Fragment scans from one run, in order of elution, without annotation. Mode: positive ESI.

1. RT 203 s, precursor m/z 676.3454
strong (>30%): 263.1252
medium (5-30%): 70.0318 120.0543 166.0648 189.0684 217.1159 226.1386 264.1275 376.1610 460.2845

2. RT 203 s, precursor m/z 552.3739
strong (>30%): 183.1295 211.1268 229.1386
medium (5-30%): 70.0320 86.0657 212.1300 230.1418 324.2175 552.3747
weak (<5%): 184.1328

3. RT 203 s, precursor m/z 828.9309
strong (>30%): 341.1723
medium (5-30%): 226.1026 244.1143 342.1749 434.1976 526.2665 644.3407 645.3430 673.3386 674.3419

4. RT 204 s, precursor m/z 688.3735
strong (>30%): 116.0434 169.1124 229.1382 338.1245 409.2023 437.1972
medium (5-30%): 70.0320 197.1090 410.2043 438.1998

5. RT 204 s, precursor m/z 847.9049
strong (>30%): 847.9032
medium (5-30%): 209.0735 226.1020 244.1145 341.1724 434.1979 663.8173 664.3163 677.8148 678.3129

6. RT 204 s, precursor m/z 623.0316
strong (>30%): 477.9849 540.0036 558.0153 623.0315
medium (5-30%): 331.9440 393.9633 413.9706 415.9661 455.9818 475.9896

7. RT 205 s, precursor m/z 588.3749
strong (>30%): 120.0545 183.1294 211.1267 217.1166 245.1133 358.2038
medium (5-30%): 86.0658 231.1543 324.2178 588.3747

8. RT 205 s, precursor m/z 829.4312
strong (>30%): 341.1724
medium (5-30%): 226.1019 244.1142 342.1742 434.1977 526.2679 644.3410 645.3431 673.3395 674.3418

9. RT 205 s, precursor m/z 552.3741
strong (>30%): 183.1295 211.1262 229.1385
medium (5-30%): 70.0320 86.0660 181.0772 226.1023 230.1414 244.1139 341.1727

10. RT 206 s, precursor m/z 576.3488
strong (>30%): 86.0657 183.1296 211.1266 231.1541 390.7227 404.7197 405.2219 447.2656 461.2651
medium (5-30%): 391.2244

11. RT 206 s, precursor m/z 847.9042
strong (>30%): 847.9036
medium (5-30%): 226.1029 341.1722 434.1966 663.8154 664.3185 677.8137 678.3171 839.3901 839.8975

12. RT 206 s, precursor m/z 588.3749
strong (>30%): 120.0546 183.1294 211.1266 217.1165 245.1134 358.2038
medium (5-30%): 86.0657 246.1169 324.2176 588.3745

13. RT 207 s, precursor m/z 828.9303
strong (>30%): 341.1721
medium (5-30%): 226.1020 244.1140 342.1748 434.1980 526.2668 644.3398 645.3433 673.3382 674.3407

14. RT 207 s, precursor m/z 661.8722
strong (>30%): 245.0981
medium (5-30%): 246.1008 298.1653 342.1723 397.2370 455.2592 496.3095 497.3125 583.3226 584.3251

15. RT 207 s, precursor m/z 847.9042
strong (>30%): 847.9024
medium (5-30%): 226.1019 341.1714 434.1975 663.8124 664.3176 677.8138 784.3751 839.3924 839.8959

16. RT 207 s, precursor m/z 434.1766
strong (>30%): 261.0630 289.0597 290.0650 318.0634 334.0830 335.0891
medium (5-30%): 262.0680 263.0783 306.0876 403.1566

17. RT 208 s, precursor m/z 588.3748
strong (>30%): 120.0546 183.1293 211.1265 217.1166 245.1136 263.1253 358.2037
medium (5-30%): 70.0321 86.0658 324.2179

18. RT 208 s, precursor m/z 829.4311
strong (>30%): 341.1724
medium (5-30%): 226.1025 244.1140 323.1621 342.1736 434.1991 526.2667 644.3381 645.3409 673.3391

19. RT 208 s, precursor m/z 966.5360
strong (>30%): 360.1831
medium (5-30%): 263.1252 361.1863 409.2021 508.2737 509.2769 607.3452
weak (<5%): 381.2065 480.2782

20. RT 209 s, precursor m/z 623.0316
strong (>30%): 477.9852 540.0043 558.0153 623.0317
medium (5-30%): 331.9445 393.9638 413.9704 415.9664 455.9832 475.9897

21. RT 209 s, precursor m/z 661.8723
strong (>30%): 245.0982
medium (5-30%): 70.0321 197.1087 263.1254 296.1815 360.1826 397.2367 455.2601 496.3099 583.3259

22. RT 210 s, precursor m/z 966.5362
strong (>30%): 360.1832
medium (5-30%): 263.1255 361.1864 381.2058 409.2021 508.2737 509.2766 607.3447
weak (<5%): 480.2781

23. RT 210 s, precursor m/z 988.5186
strong (>30%): 988.5174
medium (5-30%): 360.1830 361.1862 960.4565
weak (<5%): 263.1254 409.2040 508.2743 607.3439 841.4489 961.4561

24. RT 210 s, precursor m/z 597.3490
strong (>30%): 116.0439 226.1021 227.0866 298.1646 342.1705 397.2375 455.2597 496.3091 497.3109 583.3221

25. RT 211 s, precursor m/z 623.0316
strong (>30%): 477.9852 540.0042 558.0142 623.0319
medium (5-30%): 331.9438 393.9639 413.9710 415.9665 455.9825 475.9898

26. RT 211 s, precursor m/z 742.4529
strong (>30%): 155.0592 183.1294 211.1263 324.2179 441.3018
medium (5-30%): 231.1540 399.1958 512.2840 625.3713 742.4514

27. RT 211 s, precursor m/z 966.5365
strong (>30%): 360.1831
medium (5-30%): 263.1253 361.1862 381.2054 409.2013 508.2731 509.2763 607.3443
weak (<5%): 480.2765

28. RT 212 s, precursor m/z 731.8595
strong (>30%): 263.1250
medium (5-30%): 70.0321 166.0644 209.0740 217.1167 226.1384 264.1284 340.1235 714.3840 715.3882

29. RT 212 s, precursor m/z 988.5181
strong (>30%): 988.5179
medium (5-30%): 189.0680 263.1252 360.1845
weak (<5%): 70.0318 226.1033 229.1378 361.1854 437.1992 841.4479

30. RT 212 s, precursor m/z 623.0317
strong (>30%): 477.9854 540.0042 558.0153 623.0316
medium (5-30%): 331.9442 393.9635 413.9711 415.9665 455.9819 475.9896

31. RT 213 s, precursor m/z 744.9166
strong (>30%): 169.1127 229.1385 338.1256 409.2021 437.1978
medium (5-30%): 197.1098 211.1265 438.2000 441.3023 550.2847

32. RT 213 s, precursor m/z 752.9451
strong (>30%): 263.1254 360.1831
medium (5-30%): 264.1286 361.1863
weak (<5%): 751.4389

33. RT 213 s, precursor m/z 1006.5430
strong (>30%): 302.1384 351.1938 379.1904 450.2658 478.2623 479.2652
medium (5-30%): 380.1928 416.1861 591.3494 705.3962

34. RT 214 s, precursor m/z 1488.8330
strong (>30%): 1488.8312
weak (<5%): 360.1870 583.3176 584.3270 736.3549 827.4291 828.4351 829.4423 1484.7864 1485.7908

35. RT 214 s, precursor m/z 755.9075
strong (>30%): 263.1252 360.1831
medium (5-30%): 264.1283 361.1863 751.4371 755.9079
weak (<5%): 638.3516

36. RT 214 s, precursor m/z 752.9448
strong (>30%): 263.1252 360.1830
medium (5-30%): 264.1282 361.1864 751.4357
weak (<5%): 638.3502

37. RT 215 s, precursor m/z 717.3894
strong (>30%): 245.0982 409.2021 508.2740 583.3228
medium (5-30%): 169.1125 310.1291 381.2055 410.2046 455.2603 584.3260

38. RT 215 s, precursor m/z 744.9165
strong (>30%): 169.1122 189.0677 229.1384 409.2014 437.1970
medium (5-30%): 197.1099 230.1426 338.1260 438.2029 550.2849

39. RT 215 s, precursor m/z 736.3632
strong (>30%): 736.3627
medium (5-30%): 169.1129 263.1263 409.2025 536.2803 600.3144 614.3077 630.3203 630.8232 671.8412

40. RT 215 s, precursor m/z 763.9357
strong (>30%): 360.1831 707.3930 707.8946
medium (5-30%): 183.1290 211.1264 213.1056 263.1251 361.1859 708.3970 763.9364

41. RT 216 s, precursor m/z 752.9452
strong (>30%): 263.1255 360.1833
medium (5-30%): 264.1286 361.1866 751.4384
weak (<5%): 638.3519

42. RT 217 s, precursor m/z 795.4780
strong (>30%): 86.0659 183.1291 199.0888 211.1270 231.1543 280.1529 326.1617 393.2422 441.3030 795.4774

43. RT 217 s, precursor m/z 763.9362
strong (>30%): 263.1255 360.1829 707.3917 707.8929
medium (5-30%): 183.1293 211.1271 213.1066 361.1864 708.3956 763.9350

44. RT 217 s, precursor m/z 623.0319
strong (>30%): 477.9852 540.0036 558.0144 623.0314
medium (5-30%): 331.9441 393.9633 413.9696 415.9665 455.9818 475.9905

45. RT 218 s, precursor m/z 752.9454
strong (>30%): 263.1255 360.1835
medium (5-30%): 264.1288 361.1865 751.4376

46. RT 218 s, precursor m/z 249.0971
strong (>30%): 95.0196 135.0192 181.0294
medium (5-30%): 65.0053 67.0206 107.0210 125.0343 142.0540 153.0318 182.0327

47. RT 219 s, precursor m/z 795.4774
strong (>30%): 231.1539 623.3124 623.8145 671.8376 672.3415 672.8433 795.4804
medium (5-30%): 86.0667 211.1266 441.3006

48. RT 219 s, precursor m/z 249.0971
strong (>30%): 95.0195 135.0193 181.0293
medium (5-30%): 65.0048 67.0208 79.0228 82.9816 107.0214 142.0539 153.0318

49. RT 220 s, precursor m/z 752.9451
strong (>30%): 263.1250 360.1834
medium (5-30%): 264.1289 361.1862
weak (<5%): 211.1261 638.3519 751.4352

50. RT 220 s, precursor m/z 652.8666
strong (>30%): 116.0434 120.0541 169.1126 227.0871 342.1715 381.2053 409.2013 455.2610 508.2726 583.3200

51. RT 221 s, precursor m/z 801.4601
strong (>30%): 169.1126 183.1295 211.1266 338.1256 342.2294 409.2022 437.1977 550.2849
medium (5-30%): 197.1095 438.2006

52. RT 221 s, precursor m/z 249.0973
strong (>30%): 95.0197 181.0289
medium (5-30%): 67.0207 98.9462 130.9764 135.0190 148.9891 153.0315 182.0300 191.0052

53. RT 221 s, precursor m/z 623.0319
strong (>30%): 477.9854 540.0042 558.0154 623.0316
medium (5-30%): 331.9432 393.9634 413.9701 415.9666 455.9825 475.9894

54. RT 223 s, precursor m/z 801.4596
strong (>30%): 169.1125 183.1293 211.1259 338.1250 342.2290 409.2015 437.1970 550.2848
medium (5-30%): 197.1101 438.2011

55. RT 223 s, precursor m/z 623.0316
strong (>30%): 477.9845 540.0039 623.0318
medium (5-30%): 331.9442 393.9634 413.9714 415.9668 455.9832 475.9894 558.0148

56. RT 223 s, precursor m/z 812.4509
strong (>30%): 812.4513
medium (5-30%): 86.0652 169.1109 189.0674 263.1247 360.1849 409.2015 437.1949 755.9104 756.4079

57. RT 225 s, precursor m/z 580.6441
strong (>30%): 70.0321 86.0659 118.0592 169.1124 231.1543 424.2056
medium (5-30%): 167.0597 195.0572 197.1098 500.2825

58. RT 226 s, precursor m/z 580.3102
strong (>30%): 70.0322 86.0657 118.0597 169.1126 231.1537 424.2076
medium (5-30%): 195.0573 197.1093 263.1257 500.2829

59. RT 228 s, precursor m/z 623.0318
strong (>30%): 477.9847 540.0039 558.0151 623.0314
medium (5-30%): 331.9456 393.9638 413.9714 415.9663 455.9825 475.9892

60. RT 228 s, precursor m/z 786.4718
strong (>30%): 86.0656 183.1306 211.1261 231.1539 280.1513 393.2439 441.3029 478.2622
medium (5-30%): 70.0322 754.8843

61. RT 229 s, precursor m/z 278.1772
strong (>30%): 91.0243 105.0418 117.0432 155.0631 179.0648 191.0664 203.0674 205.0829 218.0920 233.1165

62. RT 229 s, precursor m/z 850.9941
strong (>30%): 169.1124 211.1264 231.1541 338.1249 409.2004 437.1977 441.3026 550.2865
medium (5-30%): 183.1286 438.1989

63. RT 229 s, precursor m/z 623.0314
strong (>30%): 477.9858 540.0039 623.0314
medium (5-30%): 331.9433 393.9634 413.9705 415.9668 455.9820 475.9894 558.0154

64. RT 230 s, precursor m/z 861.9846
strong (>30%): 858.9298 861.9846
medium (5-30%): 169.1132 231.1535 338.1263 409.1992 437.1988 858.4268 859.4312 859.9330

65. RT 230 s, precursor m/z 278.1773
strong (>30%): 91.0243 105.0417 117.0431 155.0629 179.0647 191.0662 203.0673 205.0827 218.0917 233.1163

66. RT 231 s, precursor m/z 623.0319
strong (>30%): 477.9855 540.0040 558.0146 623.0316
medium (5-30%): 331.9435 393.9636 413.9704 415.9661 455.9823 475.9894

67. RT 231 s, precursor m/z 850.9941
strong (>30%): 169.1120 183.1296 231.1544 338.1246 409.2017 437.1981 441.3011 550.2866
medium (5-30%): 86.0663 211.1257

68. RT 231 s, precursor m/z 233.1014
strong (>30%): 165.0331
medium (5-30%): 91.0236 95.0190 130.9769 175.0544 178.0590 191.0659 203.0699 204.0688 218.0899

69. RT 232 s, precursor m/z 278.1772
strong (>30%): 91.0240 105.0417 117.0430 155.0627 178.0572 191.0661 203.0671 205.0826 218.0913 233.1160

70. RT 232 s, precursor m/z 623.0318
strong (>30%): 477.9851 540.0037 558.0145 623.0314
medium (5-30%): 331.9431 393.9629 413.9702 415.9654 455.9824 475.9893

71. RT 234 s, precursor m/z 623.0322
strong (>30%): 477.9854 540.0040 558.0148 623.0321
medium (5-30%): 331.9432 393.9633 413.9701 415.9667 455.9823 475.9900

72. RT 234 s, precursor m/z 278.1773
strong (>30%): 91.0246 105.0417 117.0431 155.0627 179.0644 191.0662 203.0674 205.0827 218.0918 233.1171

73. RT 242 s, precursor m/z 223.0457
strong (>30%): 190.9817 207.0147 208.9937
medium (5-30%): 151.0018 191.9821 196.9585 208.0163 209.9937 210.9903 214.9698

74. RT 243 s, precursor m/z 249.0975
strong (>30%): 121.0023 130.9764 148.9890
medium (5-30%): 95.0200 98.9470 124.0619 135.0187 163.0168 167.0020 181.0303

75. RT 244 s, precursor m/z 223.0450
strong (>30%): 190.9822 207.0140 208.9931
medium (5-30%): 130.9779 169.0153 189.0031 191.9837 192.9837 209.9946 210.9928

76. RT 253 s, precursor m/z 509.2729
strong (>30%): 120.0545 136.0517 219.1327 235.1286 283.1311
medium (5-30%): 72.0478 171.1275 247.1291 263.1269 311.1267

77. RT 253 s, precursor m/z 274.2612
strong (>30%): 274.2609
medium (5-30%): 88.0452 106.0587 256.2480
weak (<5%): 70.0324 85.0719 102.0634 130.9761 230.2298 257.2524

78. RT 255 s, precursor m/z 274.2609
strong (>30%): 274.2607
medium (5-30%): 88.0453 106.0583 256.2499
weak (<5%): 70.0322 102.0626 212.2227 230.2315 235.1505 257.2523

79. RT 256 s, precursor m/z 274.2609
strong (>30%): 274.2604
medium (5-30%): 88.0449 102.0629 106.0596 256.2504
weak (<5%): 91.0250 98.9486 112.9668 148.9886 212.9866

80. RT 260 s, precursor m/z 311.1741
strong (>30%): 209.0992
medium (5-30%): 111.0162 153.0313 181.1019 191.0882 210.1030 237.0961
weak (<5%): 109.0004 125.0354 163.0183

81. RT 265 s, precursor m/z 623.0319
strong (>30%): 477.9858 540.0042 558.0152 623.0317
medium (5-30%): 331.9437 393.9638 413.9706 415.9662 455.9828 475.9899

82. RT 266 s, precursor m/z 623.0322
strong (>30%): 477.9857 540.0041 558.0153 623.0310
medium (5-30%): 331.9442 393.9636 413.9707 415.9656 455.9831 475.9901

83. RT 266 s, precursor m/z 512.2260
strong (>30%): 196.0416 214.0536 264.1089
medium (5-30%): 178.0297 179.0148 197.0268 197.0437 246.0965 247.0813 265.1131

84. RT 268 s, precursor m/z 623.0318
strong (>30%): 477.9851 540.0038 558.0152 623.0320
medium (5-30%): 331.9440 393.9634 413.9709 415.9663 455.9831 475.9900

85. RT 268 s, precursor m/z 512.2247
strong (>30%): 196.0414 214.0543 264.1090
medium (5-30%): 95.0202 178.0299 179.0133 197.0260 197.0440 247.0818 265.1109

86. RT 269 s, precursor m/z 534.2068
strong (>30%): 271.0798 534.2038
medium (5-30%): 84.0505 110.0435 115.0609 130.9779 169.1107 269.0623 272.0835 286.0903

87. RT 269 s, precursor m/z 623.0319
strong (>30%): 477.9848 540.0040 558.0146 623.0315
medium (5-30%): 331.9436 393.9639 413.9709 415.9663 455.9836 475.9899

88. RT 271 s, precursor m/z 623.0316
strong (>30%): 477.9854 540.0042 558.0146 623.0317
medium (5-30%): 331.9436 393.9630 413.9698 415.9669 455.9831 475.9881

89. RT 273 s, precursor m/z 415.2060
strong (>30%): 119.0587
medium (5-30%): 107.0576 120.0619 135.0555

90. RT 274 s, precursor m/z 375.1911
strong (>30%): 343.1638 358.1874 375.1906
medium (5-30%): 179.0321 211.0607 302.1226 319.1258 344.1668 359.1905 360.1896

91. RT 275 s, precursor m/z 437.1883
strong (>30%): 397.1744 437.1876
medium (5-30%): 398.1779 415.1865 416.1857
weak (<5%): 375.1928

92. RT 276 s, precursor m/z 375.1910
strong (>30%): 343.1632 358.1877 375.1907
medium (5-30%): 179.0324 211.0606 302.1228 319.1249 344.1667 359.1908 360.1878

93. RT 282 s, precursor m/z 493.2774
strong (>30%): 120.0543 219.1323 247.1288 267.1351
medium (5-30%): 72.0478 121.0578 171.1282 199.1248 220.1367 295.1321

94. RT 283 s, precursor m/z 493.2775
strong (>30%): 120.0545 219.1319 247.1289 267.1354
medium (5-30%): 72.0475 121.0581 171.1287 199.1256 220.1355 295.1310

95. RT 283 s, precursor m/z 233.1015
strong (>30%): 165.0331
medium (5-30%): 95.0195 135.0555 137.0351 151.0521 157.0435 161.0376 172.0667 175.0535 204.0594

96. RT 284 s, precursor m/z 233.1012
strong (>30%): 165.0329
medium (5-30%): 95.0192 109.0376 135.0546 151.0528 159.0939 161.0374 166.0372 172.0677 175.0543

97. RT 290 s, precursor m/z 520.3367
strong (>30%): 184.0539
medium (5-30%): 86.0662 104.0804 124.9744 185.0548
weak (<5%): 148.9890 520.3304

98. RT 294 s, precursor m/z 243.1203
strong (>30%): 98.9461 116.9580 120.0554
medium (5-30%): 98.0304 124.0607 134.9715 154.0508 243.1201
weak (<5%): 185.0637

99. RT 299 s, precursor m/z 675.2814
strong (>30%): 273.0984 485.2285
medium (5-30%): 95.0205 231.0844 257.1024 274.1022 391.1844 435.1752 486.2368 613.2840

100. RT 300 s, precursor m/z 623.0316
strong (>30%): 477.9850 540.0039 558.0151 623.0314
medium (5-30%): 331.9440 393.9635 413.9709 415.9664 455.9824 475.9890

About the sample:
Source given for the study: Skin microbe isolates
Mass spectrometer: impact HD
Preparation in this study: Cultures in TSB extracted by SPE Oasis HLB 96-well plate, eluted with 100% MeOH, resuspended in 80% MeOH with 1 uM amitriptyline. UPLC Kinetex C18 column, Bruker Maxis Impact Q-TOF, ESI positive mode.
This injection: material: culture extract of skin isolate; setting: human skin isolate; extract: SPE HLB, 100% MeOH elution; medium: TSB
Project: Human Skin Microbiome Isolates
Accession: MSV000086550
